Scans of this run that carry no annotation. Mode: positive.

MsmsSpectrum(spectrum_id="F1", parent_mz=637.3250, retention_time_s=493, mass_to_charge=[158.9645, 226.9528, 277.1516, 337.0199, 348.9511, 362.3116, 365.1317, 376.1816, 393.0851, 394.0891, 449.1485, 477.8000, 525.1755, 526.1777, 576.3658, 581.2444, 582.2474, 619.4011], y=[113, 199, 106, 344, 127, 122, 131, 127, 156, 122, 156, 127, 226, 158, 118, 999, 323, 122])

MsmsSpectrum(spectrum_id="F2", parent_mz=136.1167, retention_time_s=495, mass_to_charge=[95.0724, 104.0499, 106.0633, 107.0700, 107.0844, 117.0580, 120.0806, 121.0870, 121.1279, 122.0936, 122.9262, 123.0940, 134.0944], y=[130, 139, 356, 166, 136, 154, 999, 943, 119, 125, 104, 166, 445])

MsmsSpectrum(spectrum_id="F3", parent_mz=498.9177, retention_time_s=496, mass_to_charge=[106.0674, 130.0523, 137.0178, 158.9642, 226.9505, 227.9589, 232.8952, 253.0743, 257.0218, 288.9330, 294.9465, 295.0816, 318.8719, 333.9764, 394.8780, 438.2360, 459.8481, 467.3254], y=[158, 122, 150, 136, 999, 133, 169, 136, 133, 112, 120, 152, 131, 177, 185, 147, 131, 212])

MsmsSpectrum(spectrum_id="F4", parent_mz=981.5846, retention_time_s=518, mass_to_charge=[185.1119, 216.9241, 226.9542, 270.9838, 294.9398, 311.9253, 420.8966, 430.9428, 457.2574, 490.9352, 574.8567, 654.4048, 680.3519, 700.7687, 776.7495, 825.7374, 835.4478, 870.6943], y=[685, 885, 928, 542, 799, 585, 628, 585, 842, 614, 599, 571, 528, 628, 557, 542, 999, 813])

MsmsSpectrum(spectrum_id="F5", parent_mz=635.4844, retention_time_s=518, mass_to_charge=[158.9597, 159.1150, 175.1472, 198.1383, 199.1453, 226.9503, 241.2001, 243.2122, 251.0870, 294.9390, 304.2180, 324.0892, 333.2380, 357.1816, 495.3015, 504.3604, 519.4354, 635.4916], y=[142, 137, 133, 128, 137, 999, 144, 156, 133, 259, 149, 144, 230, 123, 163, 126, 133, 133])

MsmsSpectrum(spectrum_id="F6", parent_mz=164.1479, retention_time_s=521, mass_to_charge=[91.0486, 94.0641, 107.0679, 115.0534, 117.0602, 120.0796, 121.0896, 122.0540, 133.0771, 134.0970, 135.1029, 149.1207, 151.1266], y=[40, 161, 129, 141, 156, 326, 255, 87, 87, 999, 462, 274, 163])

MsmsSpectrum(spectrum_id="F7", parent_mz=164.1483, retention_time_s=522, mass_to_charge=[107.0862, 120.0742, 121.0882, 134.0956, 135.1045, 136.1057, 138.0911, 146.0971, 147.0825, 148.1116, 149.1173, 150.1248, 151.1972], y=[160, 166, 195, 307, 999, 93, 173, 154, 131, 355, 150, 173, 96])

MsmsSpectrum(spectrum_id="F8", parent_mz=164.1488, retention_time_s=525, mass_to_charge=[91.0564, 105.0554, 115.0515, 120.0843, 134.0944, 135.1024, 148.1108, 149.1215, 150.1279, 151.0951], y=[165, 115, 96, 135, 476, 999, 417, 238, 103, 86])

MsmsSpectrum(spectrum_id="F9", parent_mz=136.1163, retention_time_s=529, mass_to_charge=[79.0529, 91.0565, 105.0658, 106.0653, 107.0745, 118.0611, 119.0782, 120.0618, 120.0813, 121.0885, 122.0910, 134.0978, 136.1136], y=[73, 83, 104, 191, 75, 96, 75, 75, 536, 999, 172, 287, 350])

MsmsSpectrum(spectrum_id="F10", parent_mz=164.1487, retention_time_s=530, mass_to_charge=[108.0755, 120.0766, 121.0910, 134.0960, 134.1608, 135.1028, 136.1065, 136.1320, 145.0747, 147.0978, 148.1109, 149.1238, 164.1451], y=[145, 126, 124, 999, 75, 945, 178, 40, 152, 131, 87, 152, 91])

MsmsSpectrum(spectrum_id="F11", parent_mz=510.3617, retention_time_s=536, mass_to_charge=[166.0836, 181.0997, 184.1415, 200.9484, 226.9481, 237.1582, 261.8919, 306.2386, 339.2902, 370.3608, 381.8117, 393.8871, 397.2595, 439.3545, 465.2639, 489.7550, 507.3290, 508.3454], y=[897, 829, 778, 846, 999, 677, 762, 643, 948, 813, 864, 948, 592, 660, 677, 677, 677, 778])

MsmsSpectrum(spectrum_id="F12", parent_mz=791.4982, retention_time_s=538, mass_to_charge=[158.9570, 184.8955, 235.0967, 243.9383, 295.9340, 319.1178, 336.9242, 362.9295, 362.9864, 445.8984, 511.1594, 515.2611, 515.3074, 516.2598, 516.8943, 536.8333, 599.8596, 673.2593], y=[852, 661, 764, 646, 808, 720, 940, 837, 631, 778, 676, 999, 778, 881, 734, 852, 661, 866])

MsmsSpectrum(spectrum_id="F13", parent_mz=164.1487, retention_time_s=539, mass_to_charge=[106.0653, 120.0824, 121.0896, 122.0936, 132.0824, 134.0959, 135.1030, 136.1075, 137.1716, 146.0902, 148.1167, 149.1206, 150.1179], y=[100, 662, 113, 121, 81, 528, 999, 280, 89, 135, 363, 248, 105])

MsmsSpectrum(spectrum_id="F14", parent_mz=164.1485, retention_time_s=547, mass_to_charge=[48.9902, 105.0759, 106.0635, 107.0702, 118.0638, 120.0797, 121.0888, 134.0954, 135.1040, 135.9903, 136.1057, 146.0905, 148.1138, 149.0861, 149.1189, 150.1255], y=[71, 90, 68, 126, 62, 200, 176, 433, 999, 70, 110, 73, 345, 77, 126, 198])

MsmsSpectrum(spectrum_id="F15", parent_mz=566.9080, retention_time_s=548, mass_to_charge=[74.9695, 148.0836, 151.0726, 158.9645, 204.9325, 221.1621, 226.8842, 226.9500, 230.9280, 235.0472, 251.1335, 253.1341, 289.9111, 327.1338, 329.2068, 449.1852, 494.2247, 564.3159], y=[115, 111, 118, 463, 133, 136, 133, 999, 118, 127, 145, 113, 113, 170, 122, 122, 129, 147])

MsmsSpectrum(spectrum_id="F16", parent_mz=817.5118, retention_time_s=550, mass_to_charge=[226.9530, 269.9556, 352.8985, 360.9483, 362.9210, 363.1826, 408.9292, 409.9037, 430.8925, 474.9481, 475.0362, 478.8348, 481.1894, 543.2922, 659.2696, 681.3685, 746.5299, 751.5140], y=[999, 999, 736, 736, 841, 771, 876, 823, 753, 806, 841, 823, 823, 841, 981, 753, 771, 911])

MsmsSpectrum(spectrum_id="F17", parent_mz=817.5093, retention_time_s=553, mass_to_charge=[146.9767, 158.9644, 200.9523, 247.0727, 294.9415, 333.9728, 385.2404, 390.8662, 393.2916, 411.8767, 449.2491, 476.9992, 478.0865, 516.3008, 544.2077, 650.8656, 657.1410, 749.5500], y=[711, 999, 772, 953, 908, 802, 711, 802, 999, 863, 711, 848, 651, 772, 696, 666, 787, 756])

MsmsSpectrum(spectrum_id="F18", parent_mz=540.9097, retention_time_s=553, mass_to_charge=[172.1155, 200.9510, 205.0838, 221.1150, 226.9538, 237.1330, 254.1360, 268.9285, 270.9737, 303.1668, 315.1231, 336.9241, 337.9343, 338.0514, 404.9140, 482.2818, 499.3265, 538.2858], y=[158, 999, 196, 187, 145, 180, 161, 155, 205, 158, 149, 427, 149, 177, 152, 171, 142, 187])

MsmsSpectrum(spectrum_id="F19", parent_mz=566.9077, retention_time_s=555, mass_to_charge=[125.0202, 136.0805, 158.9609, 173.0749, 226.9523, 229.0057, 280.8909, 294.8696, 294.9380, 298.9229, 313.2674, 366.9094, 394.7750, 400.3145, 442.8391, 474.3426, 535.4635, 565.3574], y=[186, 167, 668, 157, 999, 145, 167, 177, 148, 141, 173, 222, 138, 196, 132, 180, 164, 151])

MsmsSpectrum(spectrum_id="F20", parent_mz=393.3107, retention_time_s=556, mass_to_charge=[121.0318, 126.9685, 149.0221, 150.0266, 152.0286, 153.1226, 167.0390, 184.9849, 219.1018, 269.1689, 281.1118, 281.1731, 325.2047, 335.2258, 336.3417, 391.1948], y=[122, 70, 999, 140, 39, 93, 95, 70, 132, 101, 85, 198, 85, 122, 39, 89])

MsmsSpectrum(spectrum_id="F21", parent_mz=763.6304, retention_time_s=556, mass_to_charge=[184.0684, 223.1592, 226.9503, 265.9591, 288.9234, 362.9286, 391.2828, 393.2969, 393.3735, 394.3011, 395.3017, 397.3108, 404.9197, 445.8691, 487.3001, 580.2859, 696.4771, 697.3755], y=[48, 43, 146, 44, 47, 62, 41, 999, 41, 472, 47, 41, 43, 42, 42, 50, 42, 41])

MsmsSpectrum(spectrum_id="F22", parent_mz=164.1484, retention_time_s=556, mass_to_charge=[103.0538, 106.0615, 119.0563, 120.0793, 121.0892, 131.0850, 133.0749, 134.0958, 135.1035, 136.1051, 146.0981, 148.1133, 149.1202, 150.1255], y=[80, 117, 117, 157, 151, 134, 177, 999, 933, 174, 160, 482, 265, 180])

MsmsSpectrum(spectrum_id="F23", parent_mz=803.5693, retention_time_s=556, mass_to_charge=[197.9705, 200.9520, 218.0984, 226.9512, 301.1442, 321.0014, 336.9241, 357.0052, 373.3578, 409.2604, 412.2816, 413.2680, 414.2699, 415.2683, 415.3004, 416.2808, 485.0797, 770.5450], y=[97, 79, 87, 113, 91, 84, 107, 91, 93, 82, 87, 999, 379, 155, 119, 99, 102, 84])

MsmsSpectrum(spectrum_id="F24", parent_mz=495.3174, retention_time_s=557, mass_to_charge=[95.0861, 107.0454, 158.9626, 162.9435, 221.0826, 226.9530, 227.0316, 251.1627, 275.9897, 277.1746, 278.7839, 314.8372, 339.0807, 359.1853, 375.1707, 429.3000, 493.2485, 493.3058], y=[333, 321, 999, 292, 251, 426, 362, 298, 368, 228, 245, 222, 245, 274, 350, 228, 234, 310])

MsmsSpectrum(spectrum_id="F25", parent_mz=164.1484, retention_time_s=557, mass_to_charge=[93.0728, 94.0680, 106.0654, 107.0762, 108.0732, 118.9649, 119.0909, 120.0788, 121.0871, 132.0847, 134.0965, 135.1030, 136.1072, 147.8975, 148.1108, 149.1175, 150.1263, 164.1456], y=[152, 109, 142, 104, 157, 124, 114, 142, 398, 132, 999, 748, 157, 132, 129, 81, 208, 246])

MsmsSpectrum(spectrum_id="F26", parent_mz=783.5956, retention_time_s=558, mass_to_charge=[90.9784, 158.9652, 228.9548, 243.9399, 288.9231, 391.2824, 392.2908, 393.2427, 393.2984, 394.3003, 413.2644, 414.1825, 414.2714, 425.2438, 446.9104, 448.0691, 511.9033, 669.0103], y=[146, 118, 128, 121, 121, 385, 191, 121, 999, 732, 798, 128, 279, 131, 131, 121, 123, 138])

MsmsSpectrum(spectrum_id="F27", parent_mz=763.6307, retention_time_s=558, mass_to_charge=[158.9669, 159.9646, 165.0564, 270.9772, 352.8019, 352.9026, 353.8980, 354.9546, 385.9168, 391.2820, 393.2961, 394.3019, 395.2952, 403.2909, 559.8347, 575.3816, 614.8918, 651.4958], y=[267, 150, 150, 177, 174, 153, 150, 189, 168, 315, 999, 447, 165, 156, 156, 150, 150, 177])

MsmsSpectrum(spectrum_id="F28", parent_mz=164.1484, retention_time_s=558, mass_to_charge=[106.0658, 119.0595, 120.0807, 122.0961, 126.9685, 133.0887, 134.0957, 135.1042, 136.1066, 137.1113, 139.0641, 147.1001, 148.0939, 148.1107, 149.1189, 150.1133, 150.1304, 164.1464], y=[134, 109, 205, 121, 109, 134, 601, 999, 245, 103, 109, 145, 101, 126, 136, 86, 111, 260])

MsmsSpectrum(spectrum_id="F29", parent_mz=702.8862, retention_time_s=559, mass_to_charge=[107.9617, 158.9610, 200.9519, 202.9551, 226.9535, 228.9611, 293.2050, 294.8772, 294.9398, 307.1063, 312.1440, 344.1315, 362.9281, 363.9313, 364.9419, 385.8665, 430.9268, 634.5154], y=[97, 182, 209, 110, 999, 91, 97, 130, 157, 83, 114, 93, 420, 87, 112, 81, 87, 87])

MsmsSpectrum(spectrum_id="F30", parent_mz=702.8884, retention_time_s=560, mass_to_charge=[158.9659, 175.0320, 181.0894, 223.0915, 226.9525, 227.9571, 244.9700, 294.9427, 294.9669, 306.9084, 329.0681, 362.9273, 430.9224, 431.1099, 436.8812, 496.8418, 498.8223, 603.4985], y=[328, 139, 210, 155, 999, 205, 176, 128, 163, 157, 133, 440, 130, 130, 136, 176, 136, 155])

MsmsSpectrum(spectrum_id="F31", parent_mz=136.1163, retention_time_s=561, mass_to_charge=[92.0599, 94.0623, 94.0758, 105.0553, 105.0696, 106.0638, 107.0720, 108.0795, 118.0853, 119.0800, 120.0807, 121.0882, 122.0984, 122.9352, 133.0839, 134.0959], y=[62, 42, 73, 36, 79, 322, 70, 49, 66, 60, 399, 999, 156, 50, 85, 143])

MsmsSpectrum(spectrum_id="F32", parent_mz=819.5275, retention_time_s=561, mass_to_charge=[158.9641, 202.9889, 216.0602, 226.9476, 226.9686, 228.9548, 365.1848, 371.1840, 379.9233, 392.9192, 394.8866, 395.9072, 413.2515, 481.1640, 517.2789, 518.2612, 544.2964, 592.8508], y=[999, 620, 509, 509, 666, 536, 425, 601, 407, 416, 509, 620, 453, 546, 500, 398, 490, 582])

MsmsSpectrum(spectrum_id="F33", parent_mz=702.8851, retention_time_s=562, mass_to_charge=[158.9623, 225.1015, 226.9524, 227.9481, 247.0979, 294.9354, 295.1571, 295.9406, 297.9262, 311.1859, 325.2761, 362.9268, 417.3722, 419.7786, 430.8354, 446.9072, 507.3011, 617.4360], y=[395, 94, 999, 185, 112, 229, 98, 114, 125, 87, 87, 223, 83, 98, 110, 100, 98, 92])

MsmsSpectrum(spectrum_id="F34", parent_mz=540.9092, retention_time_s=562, mass_to_charge=[99.0031, 129.9866, 135.0056, 158.9669, 184.9278, 193.1251, 200.9520, 201.1951, 264.9730, 292.8605, 293.9889, 327.0301, 336.9256, 361.8002, 386.8870, 484.3911, 490.8337, 539.2241], y=[226, 218, 284, 234, 210, 230, 999, 214, 169, 247, 255, 169, 181, 218, 230, 177, 280, 238])

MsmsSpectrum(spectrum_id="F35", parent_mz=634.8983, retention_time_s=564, mass_to_charge=[106.9486, 118.8607, 158.9624, 171.0624, 197.0752, 200.9537, 226.9508, 227.0016, 237.1025, 291.8974, 294.9378, 296.8554, 315.1622, 439.1743, 448.9373, 473.2731, 503.2525, 578.2925], y=[130, 130, 169, 110, 130, 112, 999, 106, 124, 108, 169, 98, 102, 130, 114, 112, 100, 126])

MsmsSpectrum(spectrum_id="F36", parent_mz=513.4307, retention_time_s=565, mass_to_charge=[106.9548, 107.9719, 158.9682, 173.0123, 174.9259, 174.9602, 191.1169, 200.9524, 226.9558, 237.1148, 241.0537, 243.9452, 253.1315, 294.9485, 308.8941, 383.1576, 385.2993, 511.2398], y=[392, 303, 999, 392, 355, 451, 429, 414, 407, 289, 340, 281, 303, 385, 333, 318, 392, 296])

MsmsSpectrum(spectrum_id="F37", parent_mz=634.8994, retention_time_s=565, mass_to_charge=[158.9667, 159.9726, 193.0813, 200.9558, 226.9509, 227.9525, 228.9584, 239.9679, 240.0974, 271.8993, 274.1453, 294.8604, 357.1373, 362.9983, 430.9315, 519.0602, 545.4824, 596.7791], y=[381, 103, 129, 153, 999, 115, 143, 141, 118, 122, 101, 99, 110, 122, 139, 101, 146, 110])

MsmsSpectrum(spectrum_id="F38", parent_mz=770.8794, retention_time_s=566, mass_to_charge=[185.0772, 216.9275, 226.9517, 326.8942, 362.9242, 363.9431, 370.8897, 383.0963, 413.2661, 415.1765, 430.9151, 489.3942, 498.1060, 518.3939, 603.3654, 640.8434, 651.1166, 702.8899], y=[143, 188, 999, 146, 485, 129, 132, 140, 410, 177, 440, 149, 140, 146, 132, 163, 160, 149])

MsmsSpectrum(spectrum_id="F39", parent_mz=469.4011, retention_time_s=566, mass_to_charge=[115.0772, 129.9846, 200.9507, 223.0970, 249.1142, 261.1422, 306.9183, 317.1978, 393.2635, 413.2606, 427.3694, 450.1073, 467.3227], y=[481, 221, 999, 404, 259, 374, 137, 236, 305, 259, 404, 519, 236])

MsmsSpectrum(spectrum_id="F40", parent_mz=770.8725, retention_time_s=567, mass_to_charge=[135.0082, 146.9868, 158.9633, 226.9506, 259.9278, 294.9382, 313.1945, 362.9252, 373.2581, 379.1758, 385.8942, 393.2949, 413.2661, 415.2547, 430.9130, 431.9316, 441.3174, 540.3256], y=[151, 166, 374, 999, 160, 408, 166, 591, 166, 160, 148, 154, 254, 160, 342, 204, 182, 151])

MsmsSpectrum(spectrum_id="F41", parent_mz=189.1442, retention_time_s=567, mass_to_charge=[90.0338, 93.0710, 117.0583, 128.9633, 134.0957, 134.1210, 135.0984, 145.0892, 149.1190, 150.1256, 159.1028, 160.1085, 171.0862, 173.1044, 174.1113, 174.1297], y=[112, 141, 170, 101, 999, 141, 49, 170, 541, 210, 190, 173, 153, 121, 118, 158])

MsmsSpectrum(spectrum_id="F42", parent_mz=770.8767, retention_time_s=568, mass_to_charge=[139.0712, 158.9648, 195.1553, 226.9501, 226.9991, 240.9677, 294.9373, 362.9292, 394.3138, 397.2318, 408.8905, 413.2726, 428.2830, 430.9138, 431.9267, 432.8545, 587.8569, 751.5278], y=[157, 181, 169, 999, 184, 160, 157, 722, 141, 163, 191, 203, 172, 215, 145, 172, 141, 166])

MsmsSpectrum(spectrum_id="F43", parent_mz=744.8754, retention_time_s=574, mass_to_charge=[135.0054, 158.9677, 200.9517, 226.9514, 244.9406, 270.9823, 336.9254, 338.9336, 369.2076, 378.9071, 404.9113, 405.9238, 446.9318, 457.8442, 472.8936, 509.1714, 540.9254, 685.5409], y=[144, 280, 999, 237, 150, 243, 450, 130, 156, 162, 421, 165, 176, 150, 191, 133, 147, 156])

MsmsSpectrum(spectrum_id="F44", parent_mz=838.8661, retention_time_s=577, mass_to_charge=[107.9657, 130.1250, 226.9525, 227.9621, 294.9349, 350.9315, 362.9268, 380.2184, 418.3769, 430.9118, 432.8659, 475.4056, 498.9062, 503.4265, 586.8475, 604.7969, 608.8562, 667.0914], y=[155, 207, 574, 136, 231, 134, 509, 139, 163, 999, 126, 152, 338, 126, 126, 129, 163, 150])

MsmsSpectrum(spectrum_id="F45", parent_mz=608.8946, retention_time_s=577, mass_to_charge=[130.9868, 158.9652, 173.0228, 185.8952, 197.1143, 200.9530, 226.9552, 250.8725, 268.9356, 268.9661, 270.9735, 278.1827, 301.0569, 305.1662, 324.2073, 336.1223, 336.9510, 605.4480], y=[94, 113, 122, 107, 101, 999, 274, 132, 113, 100, 107, 94, 111, 126, 98, 94, 101, 124])

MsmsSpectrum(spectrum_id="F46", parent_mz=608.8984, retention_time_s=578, mass_to_charge=[123.0358, 135.0032, 173.0726, 197.9702, 200.9533, 226.9554, 249.1136, 249.1733, 268.9727, 270.9805, 299.1056, 312.2928, 336.9291, 375.2517, 446.9071, 536.3118, 607.0260, 607.3873], y=[84, 69, 89, 86, 999, 221, 90, 66, 68, 89, 98, 73, 101, 87, 146, 66, 89, 69])

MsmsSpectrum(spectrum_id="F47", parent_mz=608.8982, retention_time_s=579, mass_to_charge=[110.1017, 135.0030, 158.9634, 162.9965, 200.9517, 226.9474, 227.0851, 242.9386, 270.9983, 303.9084, 329.2465, 336.9267, 378.9185, 403.1023, 445.2165, 550.3059, 606.9062, 607.3663], y=[96, 105, 228, 92, 999, 237, 94, 137, 115, 102, 87, 109, 129, 92, 105, 87, 89, 97])

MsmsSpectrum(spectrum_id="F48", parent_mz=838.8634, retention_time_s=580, mass_to_charge=[158.9626, 175.0414, 200.9528, 226.9518, 227.0881, 228.9513, 294.9367, 299.9557, 362.9286, 364.8683, 430.9162, 431.9178, 498.8990, 499.8952, 577.2724, 635.8976, 653.7977, 767.5952], y=[153, 107, 139, 644, 127, 133, 179, 159, 715, 119, 999, 101, 109, 111, 125, 113, 111, 115])

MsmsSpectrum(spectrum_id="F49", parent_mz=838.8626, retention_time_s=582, mass_to_charge=[176.0571, 200.9554, 226.9509, 268.1672, 270.9763, 294.9510, 349.2188, 362.9282, 399.1851, 428.9045, 430.9132, 543.1226, 566.9034, 570.8687, 649.8412, 683.9178, 745.8035, 836.7832], y=[115, 131, 363, 102, 177, 225, 113, 482, 127, 110, 999, 129, 100, 156, 104, 119, 111, 117])

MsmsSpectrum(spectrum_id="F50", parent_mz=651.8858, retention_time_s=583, mass_to_charge=[158.9657, 200.9536, 214.9530, 226.9521, 242.9175, 242.9407, 243.9440, 253.1126, 281.1350, 291.8806, 310.9223, 391.9180, 448.2295, 451.8857, 471.8587, 502.8778, 515.3794, 600.1908], y=[188, 188, 259, 999, 178, 151, 491, 198, 151, 158, 148, 158, 155, 219, 148, 165, 151, 172])

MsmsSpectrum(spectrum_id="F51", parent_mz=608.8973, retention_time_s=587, mass_to_charge=[121.0600, 174.9522, 200.9514, 200.9918, 226.9511, 239.0554, 265.9586, 267.0665, 270.9753, 271.9688, 336.9271, 340.9116, 380.8158, 383.1535, 422.3102, 486.3814, 590.4832, 607.3892], y=[97, 98, 999, 98, 216, 101, 121, 91, 146, 114, 198, 100, 104, 84, 94, 86, 84, 84])

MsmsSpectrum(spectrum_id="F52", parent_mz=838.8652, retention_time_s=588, mass_to_charge=[90.9764, 200.9550, 226.9520, 230.9282, 242.9295, 270.9670, 294.9375, 362.9222, 430.9106, 431.9051, 431.9281, 452.1980, 472.9089, 489.8856, 498.9024, 534.8696, 566.8248, 836.6147], y=[152, 147, 999, 147, 142, 124, 147, 362, 791, 119, 224, 135, 128, 121, 460, 124, 128, 126])

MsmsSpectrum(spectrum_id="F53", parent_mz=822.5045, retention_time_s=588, mass_to_charge=[203.0226, 226.9503, 242.9233, 268.9527, 294.9427, 319.2451, 320.8687, 336.9178, 409.2554, 430.9068, 470.8813, 481.2070, 522.1460, 534.8880, 556.9042, 720.8449, 763.5154, 820.5273], y=[161, 999, 170, 231, 164, 167, 179, 298, 146, 143, 170, 176, 146, 161, 210, 143, 161, 143])

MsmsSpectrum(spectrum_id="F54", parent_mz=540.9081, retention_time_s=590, mass_to_charge=[135.0053, 158.9649, 173.1015, 200.9533, 201.9564, 217.1178, 226.9503, 235.1334, 266.9759, 268.9448, 270.9873, 312.8772, 330.8927, 345.1807, 391.1660, 470.3773, 481.2605, 537.9591], y=[357, 343, 191, 999, 284, 170, 340, 153, 177, 170, 146, 191, 163, 149, 173, 153, 163, 191])

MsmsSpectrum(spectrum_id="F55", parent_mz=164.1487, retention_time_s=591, mass_to_charge=[103.0520, 104.0484, 106.0638, 107.0726, 108.0840, 119.0709, 120.0815, 121.0891, 123.1079, 134.0970, 135.1049, 136.1070, 146.0692, 146.0971, 147.1102, 148.1132, 149.1239, 164.1460], y=[68, 82, 79, 75, 73, 150, 116, 131, 62, 716, 999, 152, 76, 91, 57, 313, 165, 150])

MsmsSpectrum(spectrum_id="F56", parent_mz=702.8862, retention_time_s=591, mass_to_charge=[106.9552, 158.9681, 226.9523, 227.9611, 228.9527, 237.1127, 283.1451, 294.9401, 296.8875, 362.8548, 362.9286, 365.0113, 430.9181, 431.9254, 498.8874, 639.9177, 656.5016, 701.3722], y=[58, 261, 999, 68, 57, 56, 55, 131, 85, 56, 117, 57, 59, 52, 62, 65, 64, 67])

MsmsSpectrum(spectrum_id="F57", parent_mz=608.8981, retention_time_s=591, mass_to_charge=[132.9896, 135.0107, 158.9701, 200.9515, 207.1420, 216.9220, 226.9536, 237.1710, 317.1913, 334.9535, 336.9296, 446.8964, 471.3202, 473.3617, 511.4040, 556.8367, 606.4138, 607.3798], y=[51, 66, 55, 999, 63, 50, 114, 53, 58, 58, 127, 50, 72, 66, 51, 56, 70, 71])

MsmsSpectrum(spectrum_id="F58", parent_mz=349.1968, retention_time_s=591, mass_to_charge=[175.0320, 175.1268, 213.0149, 216.0494, 233.1151, 237.1127, 303.1891, 333.1494, 347.2147, 347.2555], y=[912, 999, 806, 491, 719, 333, 929, 368, 526, 701])

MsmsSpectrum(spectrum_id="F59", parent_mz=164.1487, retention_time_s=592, mass_to_charge=[106.0644, 115.0539, 119.0718, 119.9879, 120.0830, 121.0880, 122.0942, 133.0868, 134.0962, 135.1050, 136.1083, 146.0933, 147.1108, 148.0749, 148.1150, 149.1209, 162.1298, 164.1447], y=[159, 95, 98, 64, 251, 174, 59, 95, 879, 999, 132, 61, 88, 65, 158, 288, 81, 230])

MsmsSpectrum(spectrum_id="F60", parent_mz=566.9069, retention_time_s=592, mass_to_charge=[90.9750, 117.0887, 140.9554, 158.9652, 208.1113, 226.9529, 227.9605, 252.8873, 294.9430, 296.9527, 327.9391, 338.9062, 365.0266, 376.2216, 434.9033, 455.3038, 497.3520, 500.2768], y=[62, 52, 49, 302, 51, 999, 106, 72, 108, 47, 47, 62, 54, 55, 52, 64, 51, 49])

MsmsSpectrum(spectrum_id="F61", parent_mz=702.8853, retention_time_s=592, mass_to_charge=[90.9750, 153.0516, 158.9645, 167.1475, 200.9505, 225.9543, 226.9518, 227.9555, 228.9547, 294.9456, 299.0106, 303.0748, 362.9289, 430.9161, 445.3789, 496.1367, 542.8835, 567.8092], y=[84, 85, 216, 78, 88, 76, 999, 123, 123, 70, 70, 70, 238, 107, 78, 84, 82, 84])

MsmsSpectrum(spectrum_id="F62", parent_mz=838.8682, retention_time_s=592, mass_to_charge=[158.9576, 226.9539, 227.9481, 362.9279, 363.9198, 363.9461, 430.9126, 432.9093, 438.2466, 448.3828, 497.4053, 498.9048, 499.8896, 566.8889, 567.8967, 702.8806, 715.9202, 718.9000], y=[254, 999, 207, 871, 185, 357, 867, 204, 169, 157, 244, 582, 169, 388, 194, 188, 166, 157])

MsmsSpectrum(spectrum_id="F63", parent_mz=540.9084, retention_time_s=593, mass_to_charge=[134.9978, 158.9615, 200.9532, 202.9585, 221.1102, 226.9526, 227.9481, 264.2651, 265.2852, 268.9379, 277.1758, 303.1891, 307.1874, 330.8793, 390.8525, 461.7858, 522.8131, 539.3511], y=[166, 75, 999, 117, 97, 88, 73, 69, 89, 88, 72, 93, 69, 94, 64, 153, 70, 88])

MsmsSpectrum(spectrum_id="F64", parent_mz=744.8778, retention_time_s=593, mass_to_charge=[158.9613, 199.1827, 200.9524, 216.9279, 226.9478, 265.9670, 268.9379, 268.9626, 270.9801, 336.9292, 362.9329, 401.9452, 404.9137, 439.2263, 458.1918, 465.2178, 514.9028, 654.2446], y=[163, 151, 679, 192, 342, 371, 189, 248, 192, 999, 192, 163, 248, 148, 157, 264, 189, 182])

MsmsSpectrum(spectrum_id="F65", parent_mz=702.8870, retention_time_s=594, mass_to_charge=[156.9569, 158.9706, 159.9657, 218.9175, 226.9537, 227.9577, 228.9606, 344.8759, 355.8425, 362.9285, 363.9371, 378.9374, 430.9263, 513.2794, 520.8323, 589.8543, 591.0439, 640.5339], y=[53, 141, 61, 102, 999, 58, 63, 60, 60, 196, 57, 53, 137, 58, 61, 67, 58, 61])

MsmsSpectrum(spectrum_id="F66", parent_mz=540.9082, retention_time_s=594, mass_to_charge=[132.9838, 135.0047, 158.9605, 174.9509, 199.0821, 200.9547, 226.9527, 246.8619, 268.9419, 271.0920, 272.0219, 299.9137, 301.1246, 336.9206, 422.8657, 498.3125, 500.2781, 507.8068], y=[98, 116, 109, 82, 111, 999, 140, 82, 80, 125, 134, 131, 76, 102, 96, 96, 118, 154])

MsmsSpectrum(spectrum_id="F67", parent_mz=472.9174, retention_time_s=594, mass_to_charge=[132.9876, 133.9817, 135.0042, 197.9775, 200.9546, 202.9874, 226.9521, 270.9753, 329.1664, 329.2350, 360.3203, 401.2700, 432.4054, 470.3024, 470.3628, 471.2546, 471.3251, 471.3972], y=[226, 98, 108, 96, 999, 86, 120, 82, 88, 94, 73, 86, 94, 75, 114, 86, 80, 88])

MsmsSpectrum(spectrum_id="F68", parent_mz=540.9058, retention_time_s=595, mass_to_charge=[129.9841, 132.9857, 135.0044, 158.9675, 172.9187, 174.9476, 181.1348, 184.8879, 197.9710, 200.9529, 202.9612, 226.9549, 265.1424, 270.9781, 336.9304, 482.2883, 532.2702, 539.3395], y=[160, 110, 238, 122, 102, 112, 112, 126, 131, 999, 143, 105, 114, 102, 131, 136, 107, 122])

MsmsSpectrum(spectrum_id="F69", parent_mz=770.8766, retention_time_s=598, mass_to_charge=[123.0458, 158.9637, 209.1112, 226.9515, 227.9560, 294.9424, 335.1495, 352.9110, 353.2700, 362.9270, 381.3063, 389.1458, 430.9138, 432.9331, 498.8966, 499.9107, 502.9813, 534.8529], y=[83, 275, 98, 999, 97, 178, 112, 84, 97, 648, 81, 98, 353, 84, 117, 100, 94, 91])

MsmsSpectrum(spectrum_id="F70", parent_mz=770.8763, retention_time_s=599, mass_to_charge=[158.9628, 216.9345, 226.9506, 227.9581, 265.9719, 294.9352, 322.9724, 362.9252, 369.2695, 372.9462, 430.9143, 434.8643, 447.2861, 458.0537, 566.8922, 572.8450, 579.4325, 700.4792], y=[115, 115, 999, 139, 129, 399, 106, 776, 113, 98, 111, 104, 100, 121, 133, 111, 108, 104])

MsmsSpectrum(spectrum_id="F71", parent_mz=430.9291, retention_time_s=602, mass_to_charge=[90.9705, 158.9624, 159.0617, 159.9691, 160.0673, 161.1670, 207.1147, 226.9491, 227.9554, 228.9570, 235.0866, 249.1850, 257.0562, 311.2945, 332.2067, 387.1715, 429.3069, 429.3481], y=[85, 999, 52, 111, 52, 76, 91, 408, 111, 169, 106, 130, 87, 104, 78, 102, 82, 150])

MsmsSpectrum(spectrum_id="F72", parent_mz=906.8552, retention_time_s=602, mass_to_charge=[106.9482, 158.9643, 226.9475, 227.9490, 294.9373, 362.9265, 364.9287, 430.9156, 431.9210, 472.9109, 491.9173, 497.9565, 498.8934, 499.8977, 560.3651, 566.8890, 771.6854, 838.8596], y=[170, 194, 999, 205, 201, 697, 222, 677, 212, 163, 180, 180, 448, 194, 170, 579, 170, 191])

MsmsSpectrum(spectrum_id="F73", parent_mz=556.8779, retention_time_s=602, mass_to_charge=[135.0028, 158.9634, 194.0770, 200.8587, 200.9570, 216.9215, 219.0549, 226.9512, 265.9546, 270.9698, 279.1187, 284.9106, 311.2909, 337.1035, 353.1073, 354.1664, 376.1725, 521.2858], y=[141, 999, 119, 124, 350, 424, 146, 278, 188, 164, 121, 136, 109, 144, 114, 112, 121, 129])

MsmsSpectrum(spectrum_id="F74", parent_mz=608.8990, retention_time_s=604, mass_to_charge=[135.0038, 137.0525, 158.9649, 197.9754, 200.9511, 226.9475, 242.9355, 248.9717, 265.9322, 270.9728, 298.9088, 320.8541, 335.2137, 393.2616, 421.8680, 446.8852, 573.8347, 606.3384], y=[186, 225, 214, 155, 999, 191, 189, 158, 163, 166, 149, 160, 138, 175, 163, 152, 138, 141])

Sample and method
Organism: Acropora yongei
Mass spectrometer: maXis
Material: coral tissue extract
Method: C18 UPLC, positive ESI, maXis Q-TOF
Extract: 70% methanol
Project: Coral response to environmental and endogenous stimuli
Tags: coral, bleaching, growth, ontogeny
MassIVE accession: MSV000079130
